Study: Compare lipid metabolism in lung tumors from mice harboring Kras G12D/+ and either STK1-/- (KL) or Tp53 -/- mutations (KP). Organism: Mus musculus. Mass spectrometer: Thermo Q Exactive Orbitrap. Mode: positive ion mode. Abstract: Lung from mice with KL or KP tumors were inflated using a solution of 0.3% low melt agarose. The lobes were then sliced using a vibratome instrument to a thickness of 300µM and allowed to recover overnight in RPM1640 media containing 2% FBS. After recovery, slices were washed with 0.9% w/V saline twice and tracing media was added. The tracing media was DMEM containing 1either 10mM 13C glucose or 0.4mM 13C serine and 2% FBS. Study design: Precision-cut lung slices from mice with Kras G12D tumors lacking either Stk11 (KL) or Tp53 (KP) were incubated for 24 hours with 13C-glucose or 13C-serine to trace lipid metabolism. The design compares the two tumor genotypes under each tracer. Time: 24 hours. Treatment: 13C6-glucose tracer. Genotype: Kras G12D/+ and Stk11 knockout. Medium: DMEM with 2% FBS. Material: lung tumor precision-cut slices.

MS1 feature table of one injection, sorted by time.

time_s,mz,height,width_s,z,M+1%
822,611.531,2.3e6,6,-,-
822,864.709,2.2e6,14,1,64
822,659.612,1.5e6,5,1,68
822,583.509,1.5e6,7,-,-
822,639.476,1.5e6,6,-,-
822,915.727,1.4e6,12,-,-
823,691.527,3.1e6,6,1,50
823,672.555,2.6e6,6,1,48
823,853.656,1.3e6,7,1,59
823,740.523,2.7e6,7,1,57
824,665.491,7.6e6,6,1,45
824,668.561,7.6e6,7,1,54
824,623.617,5.2e6,7,1,48
824,962.758,1.8e6,7,1,64
824,626.627,1.2e6,4,-,-
825,655.603,1.3e7,6,1,47
825,866.664,9.8e6,8,1,53
825,590.587,3.1e6,5,1,34
825,608.598,2.2e6,5,1,53
825,914.724,1.9e6,4,-,-
825,765.613,2.2e6,5,-,-
825,876.684,2.0e6,8,-,-
825,1052.790,1.9e6,8,1,72
825,978.849,1.2e6,14,-,-
826,783.574,2.1e6,36,-,-
826,826.633,7.5e6,8,1,69
826,996.802,5.5e6,30,1,77
826,732.589,1.5e6,12,-,-
826,884.806,1.3e6,24,1,72
826,940.739,1.2e6,9,1,66
827,808.622,6.8e6,6,1,45
827,895.688,4.7e6,7,-,-
827,1028.790,4.3e6,6,1,62
827,621.546,3.1e6,5,-,-
827,830.709,2.1e6,5,-,-
827,849.682,1.9e6,9,-,-
827,778.692,1.3e6,8,-,-
827,877.688,1.2e6,8,-,-
827,749.531,1.2e6,21,-,-
827,599.503,2.9e6,14,1,49
827,976.766,2.8e6,5,1,51
827,674.572,1.8e6,6,1,51
828,692.601,2.9e6,7,1,66
828,670.537,2.8e6,6,1,41
828,806.570,2.2e6,18,-,-
828,856.746,1.8e6,30,-,-
828,953.748,1.3e6,15,-,-
828,667.527,1.1e7,6,1,44
828,648.555,6.5e6,6,1,43
828,772.274,2.2e6,5,1,68
828,712.588,2.2e6,6,1,44
828,950.819,2.1e6,18,1,77
828,896.692,1.7e6,7,-,-
828,930.760,1.5e6,13,-,-
828,683.501,1.4e6,5,-,-
829,816.650,1.6e6,5,-,-
829,914.793,1.3e6,14,-,-
829,672.629,6.3e6,7,1,54
829,654.618,4.4e6,7,1,50
829,855.743,2.9e6,14,-,-
829,676.551,1.7e6,6,1,62
829,694.610,1.4e6,7,1,50
829,618.610,1.4e6,6,-,-
830,949.796,4.4e6,20,-,-
830,955.853,2.1e6,20,-,-
830,900.648,1.5e6,5,-,-
830,630.619,1.0e7,9,1,47
830,641.491,3.8e6,5,1,39
830,679.561,2.6e6,7,1,62
830,707.542,2.5e6,37,-,-
830,675.532,2.1e6,6,1,44
830,902.781,1.4e6,13,-,-
830,964.774,1.2e6,6,1,62
831,612.544,1.9e6,5,-,-
831,929.758,1.9e6,13,-,-
831,730.580,1.6e6,8,-,-
832,643.528,6.2e6,10,1,55
832,930.840,3.2e6,16,-,-
832,731.584,2.2e6,7,-,-
832,741.614,1.3e6,12,-,-
832,911.825,1.2e6,17,-,-
832,655.561,6.6e6,7,-,-
832,568.529,4.7e6,6,1,44
832,659.575,4.5e6,6,1,38
832,565.519,4.4e6,6,1,44
832,871.690,4.3e6,8,-,-
832,600.557,2.1e6,6,1,53
832,624.555,1.9e6,12,-,-
832,729.577,1.7e6,6,-,-
832,875.656,1.6e6,20,-,-
832,733.591,1.5e6,9,-,-
832,894.871,1.3e6,12,-,-
832,917.837,1.2e6,14,-,-
833,653.551,4.9e6,10,1,56
833,646.538,3.3e6,6,1,40
833,621.546,2.8e6,4,1,51
833,774.637,1.8e6,10,-,-
833,807.574,1.4e6,36,-,-
833,726.566,1.4e6,5,-,-
833,842.720,5.9e6,7,-,-
833,942.695,4.7e6,7,1,62
833,951.742,4.1e6,14,1,78
833,652.551,3.8e6,6,-,-
833,812.544,3.5e6,31,1,62
833,810.639,1.9e6,7,1,47
833,866.725,1.5e6,15,-,-
833,730.538,1.2e6,8,-,-
834,657.568,8.8e6,6,1,36
834,758.606,4.4e6,8,1,49
834,834.790,3.6e6,20,1,53
834,830.663,1.9e6,10,-,-
834,738.603,1.7e6,9,1,62
834,558.546,1.6e6,6,1,49
834,523.472,1.4e6,16,-,-
834,932.847,5.7e6,16,1,64
834,656.563,4.0e6,10,-,-
834,836.543,2.4e6,36,-,-
834,891.860,2.2e6,14,-,-
834,893.868,1.7e6,17,-,-
834,967.716,1.1e6,15,1,81
835,841.716,1.0e7,7,-,-
835,929.837,7.2e6,15,-,-
835,908.807,6.7e6,12,-,-
835,893.700,4.1e6,10,1,83
835,523.509,3.7e6,6,1,36
835,891.728,2.1e6,14,-,-
835,889.853,1.9e6,14,-,-
835,895.874,1.4e6,16,1,61
835,883.773,1.2e6,13,-,-
835,634.614,1.4e7,13,1,42
835,616.603,1.3e7,12,1,43
835,670.611,9.8e6,5,1,48
835,652.642,8.3e6,5,1,42
835,852.684,3.4e6,10,1,53
835,658.662,2.7e6,5,1,47
835,541.519,2.6e6,6,1,45
835,800.655,2.2e6,7,1,48
835,664.683,2.2e6,6,1,54
835,957.860,2.0e6,14,1,55
835,886.783,1.9e6,12,-,-
835,916.833,1.9e6,18,-,-
835,799.750,1.2e6,10,-,-
836,843.723,2.7e6,6,-,-
836,876.647,2.6e6,6,1,61
836,874.654,2.2e6,22,-,-
836,885.840,1.7e6,15,-,-
836,931.843,1.0e7,15,-,-
836,776.653,7.3e6,7,1,55
836,909.810,4.3e6,11,1,39
836,660.669,3.8e6,5,1,40
836,890.723,2.9e6,11,-,-
836,656.655,1.9e6,5,1,58
836,837.548,1.8e6,18,-,-
836,934.787,1.5e6,10,1,60
836,644.598,1.4e6,5,-,-
836,888.849,1.3e6,12,-,-
837,928.834,1.1e7,15,-,-
837,691.598,6.3e6,15,-,-
837,834.680,5.4e6,5,1,56
837,671.561,4.1e6,5,1,41
837,860.770,1.8e6,10,1,58
837,717.613,1.7e6,6,1,55
837,892.865,1.6e6,12,-,-
837,890.858,1.5e6,14,-,-
837,672.617,1.5e6,5,-,-
837,692.655,1.1e6,4,1,62
837,884.837,3.7e6,16,-,-
837,970.786,3.3e6,10,1,70
837,954.849,3.1e6,16,-,-
837,714.604,2.7e6,6,1,51
837,693.543,1.4e6,7,-,-
837,615.580,1.1e6,5,-,-
838,593.598,1.3e7,5,1,45
838,667.599,2.5e6,7,-,-
838,822.755,2.4e6,6,-,-
838,684.650,2.4e6,5,1,40
838,705.577,1.9e6,5,-,-
838,806.729,1.5e6,5,-,-
838,704.575,1.3e6,9,-,-
838,800.708,9.6e6,5,1,47
838,918.695,8.4e6,6,1,68
838,611.540,7.9e6,5,1,49
838,824.733,5.9e6,13,-,-
838,632.561,4.0e6,6,1,42
838,826.739,2.5e6,13,-,-
838,707.584,2.2e6,5,1,52
838,927.742,2.1e6,7,1,72
838,520.509,1.7e6,5,-,-
838,978.775,1.7e6,4,1,67
838,804.721,1.6e6,4,-,-
838,702.567,1.6e6,5,-,-
838,1001.837,1.4e6,10,-,-
838,976.834,1.4e6,12,-,-
838,706.581,1.4e6,4,-,-
839,664.588,5.3e6,5,-,-
839,632.635,4.4e6,5,1,42
839,667.506,1.8e6,5,1,54
839,760.622,1.3e6,6,1,45
839,832.621,1.2e6,5,-,-
839,802.670,7.3e6,7,1,45
